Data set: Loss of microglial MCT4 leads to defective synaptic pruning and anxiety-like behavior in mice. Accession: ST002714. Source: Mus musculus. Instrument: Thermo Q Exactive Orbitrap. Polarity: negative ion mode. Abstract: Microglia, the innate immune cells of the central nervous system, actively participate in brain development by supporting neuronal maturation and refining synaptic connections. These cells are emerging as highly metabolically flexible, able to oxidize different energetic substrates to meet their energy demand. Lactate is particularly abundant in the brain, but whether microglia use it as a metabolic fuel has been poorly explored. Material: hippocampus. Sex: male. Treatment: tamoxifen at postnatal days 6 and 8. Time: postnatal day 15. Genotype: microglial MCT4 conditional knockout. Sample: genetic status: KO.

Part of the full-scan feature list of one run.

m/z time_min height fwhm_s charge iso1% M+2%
830.591 2.49 3.7e3 4 - - -
392.320 2.50 1.1e4 14 - - -
156.990 2.50 4.2e3 14 - - -
369.258 2.50 3.6e3 5 - - -
93.008 2.51 8.5e4 5 - - -
104.024 2.51 4.1e4 5 - - -
66.008 2.51 2.6e4 3 - - -
80.000 2.51 2.3e4 3 - - -
109.003 2.51 1.5e4 4 - - -
82.016 2.51 8.6e3 5 - - -
115.013 2.51 8.2e3 10 - - -
112.998 2.51 5.7e3 23 - - -
185.057 2.51 5.1e3 6 - - -
119.047 2.51 5.0e3 5 - - -
199.036 2.51 4.8e3 9 - - -
210.041 2.51 4.8e3 4 - - -
202.036 2.51 4.5e3 8 - - -
500.278 2.52 3.4e4 4 1 29 -
608.526 2.52 5.6e3 8 - - -
598.497 2.53 8.2e3 11 - - -
545.263 2.53 3.7e3 4 - - -
524.278 2.54 3.9e4 5 1 25 -
103.016 2.54 1.4e4 3 - - -
622.541 2.54 8.7e3 9 - - -
331.140 2.54 3.7e3 8 - - -
149.993 2.54 3.6e3 3 - - -
130.040 2.54 9.1e4 2 - - -
122.035 2.54 8.6e4 2 - - -
108.019 2.54 7.7e4 6 - - -
141.019 2.54 5.0e4 2 - - -
156.030 2.54 2.0e4 2 - - -
119.035 2.54 1.8e4 2 - - -
169.015 2.54 6.7e3 5 - - -
113.034 2.54 5.6e3 6 - - -
148.033 2.54 4.1e3 6 - - -
143.107 2.54 3.7e3 5 - - -
169.086 2.54 3.0e3 5 - - -
885.549 2.55 7.3e4 6 1 52 17
112.987 2.55 7.8e3 9 - - -
126.029 2.55 5.0e3 9 - - -
114.018 2.55 4.4e3 16 - - -
111.007 2.55 3.9e3 5 - - -
136.990 2.55 3.8e3 4 - - -
125.023 2.55 3.7e3 4 - - -
389.260 2.55 3.5e3 8 - - -
399.220 2.56 8.2e4 2 - - -
341.206 2.56 5.3e4 2 - - -
711.505 2.56 3.9e4 2 1 47 -
528.272 2.56 1.7e4 3 1 30 -
83.049 2.56 3.0e3 5 - - -
557.496 2.57 5.6e4 2 - - -
301.129 2.57 4.2e3 4 - - -
219.175 2.58 3.6e3 7 - - -
329.248 2.59 7.7e4 2 - - -
838.538 2.59 4.0e3 5 - - -
132.055 2.60 9.4e4 6 - - -
583.512 2.60 7.5e4 3 1 40 -
171.067 2.60 4.0e4 6 - - -
132.899 2.60 4.0e4 9 - - -
554.346 2.60 3.2e4 12 1 31 -
186.078 2.60 3.2e4 6 - - -
137.890 2.60 2.8e4 6 - - -
403.324 2.60 2.5e4 66 - - -
180.033 2.60 2.2e4 12 - - -
540.330 2.60 1.7e4 12 1 26 -
349.205 2.60 1.6e4 3 - - -
97.328 2.60 1.5e4 72 - - -
116.923 2.60 1.4e4 5 - - -
530.301 2.60 1.3e4 9 - - -
786.507 2.60 1.2e4 6 1 38 -
299.223 2.60 1.0e4 3 - - -
521.389 2.60 9.1e3 6 - - -
125.899 2.60 9.0e3 7 - - -
252.100 2.60 8.3e3 5 - - -
388.297 2.60 8.3e3 56 - - -
790.562 2.60 7.9e3 9 1 56 -
771.516 2.60 7.8e3 12 - - -
746.512 2.60 7.6e3 16 - - -
138.889 2.60 7.4e3 28 - - -
282.252 2.60 7.4e3 19 - - -
234.975 2.60 7.2e3 6 - - -
227.104 2.60 7.1e3 8 - - -
882.528 2.60 7.0e3 29 - - -
835.532 2.60 7.0e3 11 - - -
580.359 2.60 6.8e3 39 - - -
226.996 2.60 6.4e3 35 - - -
115.002 2.60 6.4e3 13 - - -
590.338 2.60 6.0e3 12 - - -
221.081 2.60 4.9e3 6 - - -
369.268 2.60 4.8e3 11 - - -
503.208 2.60 4.8e3 4 - - -
110.974 2.60 4.7e3 6 - - -
359.171 2.60 4.6e3 4 - - -
151.039 2.60 4.5e3 6 - - -
243.123 2.60 4.5e3 3 - - -
485.271 2.60 4.4e3 4 - - -
241.073 2.60 4.4e3 4 - - -
381.260 2.60 4.3e3 3 - - -
287.113 2.60 4.1e3 8 - - -
122.035 2.61 9.9e4 2 - - -
145.051 2.61 9.8e4 6 - - -
147.030 2.61 8.6e4 2 - - -
99.018 2.61 7.7e4 2 - - -
116.024 2.61 6.3e4 2 - - -
118.040 2.61 6.2e4 3 - - -
117.019 2.61 5.5e4 2 - - -
118.003 2.61 5.2e4 5 - - -
134.035 2.61 5.0e4 6 - - -
104.024 2.61 4.8e4 2 - - -
100.998 2.61 4.7e4 5 - - -
69.008 2.61 4.5e4 2 - - -
94.003 2.61 4.1e4 2 - - -
97.003 2.61 3.5e4 2 - - -
132.019 2.61 3.4e4 2 - - -
102.008 2.61 3.2e4 6 - - -
133.014 2.61 3.1e4 2 - - -
66.008 2.61 3.1e4 2 - - -
161.046 2.61 2.9e4 2 - - -
172.062 2.61 2.9e4 6 - - -
107.011 2.61 2.6e4 5 - - -
65.997 2.61 2.6e4 2 - - -
123.030 2.61 2.5e4 2 - - -
103.016 2.61 2.5e4 6 - - -
89.013 2.61 2.4e4 2 - - -
149.046 2.61 2.3e4 3 - - -
144.055 2.61 2.2e4 6 - - -
184.062 2.61 2.1e4 3 - - -
98.023 2.61 2.1e4 2 - - -
106.003 2.61 2.1e4 6 - - -
109.003 2.61 2.1e4 6 - - -
119.035 2.61 2.0e4 2 - - -
121.998 2.61 1.8e4 5 - - -
138.030 2.61 1.7e4 2 - - -
163.025 2.61 1.7e4 2 - - -
175.061 2.61 1.5e4 3 - - -
98.034 2.61 1.3e4 5 - - -
123.019 2.61 1.2e4 3 - - -
183.067 2.61 1.2e4 5 - - -
150.030 2.61 1.1e4 5 - - -
125.034 2.61 9.2e3 5 - - -
148.025 2.61 8.2e3 6 - - -
149.009 2.61 8.2e3 4 - - -
158.071 2.61 6.5e3 8 - - -
213.076 2.61 5.3e3 16 - - -
465.306 2.62 1.3e4 33 - - -
469.291 2.62 8.4e3 7 - - -
451.325 2.62 3.6e3 3 - - -
121.028 2.63 3.5e4 2 - - -
361.278 2.63 2.0e4 48 - - -
441.262 2.63 1.3e4 9 - - -
844.606 2.63 9.4e3 6 - - -
116.932 2.63 8.2e3 19 - - -
375.313 2.63 8.2e3 12 - - -
455.267 2.63 7.8e3 10 - - -
404.328 2.63 7.3e3 64 - - -
84.725 2.63 6.2e3 15 - - -
93.824 2.63 5.6e3 52 - - -
165.019 2.63 5.3e3 10 - - -
878.496 2.63 4.8e3 9 - - -
158.870 2.63 4.7e3 5 - - -
102.955 2.63 4.1e3 11 - - -
87.615 2.63 4.0e3 6 - - -
313.165 2.63 3.9e3 5 - - -
135.893 2.64 8.1e4 8 - - -
377.290 2.64 5.4e4 67 - - -
375.318 2.64 1.4e4 49 - - -
116.932 2.64 9.4e3 10 - - -
125.899 2.64 8.9e3 8 - - -
129.018 2.64 8.7e3 16 - - -
536.407 2.64 7.5e3 9 - - -
819.594 2.64 6.7e3 22 - - -
289.129 2.64 5.9e3 17 - - -
74.023 2.64 5.8e3 41 - - -
419.151 2.64 5.1e3 6 - - -
276.029 2.64 5.0e3 6 - - -
97.064 2.64 4.7e3 6 - - -
112.014 2.64 4.1e3 16 - - -
532.299 2.64 3.8e3 13 - - -
227.092 2.64 3.8e3 8 - - -
149.993 2.64 3.5e3 4 - - -
141.019 2.65 4.4e4 5 - - -
158.035 2.65 1.3e4 5 - - -
148.014 2.65 1.0e4 5 - - -
169.014 2.65 7.7e3 5 - - -
183.030 2.65 7.1e3 7 - - -
104.011 2.65 7.1e3 11 - - -
201.089 2.65 5.8e3 7 - - -
130.040 2.65 9.5e4 6 - - -
93.008 2.65 7.0e4 3 - - -
120.019 2.65 6.9e4 3 - - -
124.014 2.65 6.2e4 3 - - -
609.528 2.65 6.1e4 2 1 43 -
157.051 2.65 5.6e4 3 - - -
365.247 2.65 5.2e4 2 - - -
159.030 2.65 3.3e4 3 - - -
145.014 2.65 3.0e4 3 - - -
155.035 2.65 2.9e4 3 - - -
170.046 2.65 2.5e4 3 - - -
143.035 2.65 2.4e4 3 - - -
119.024 2.65 2.0e4 3 - - -
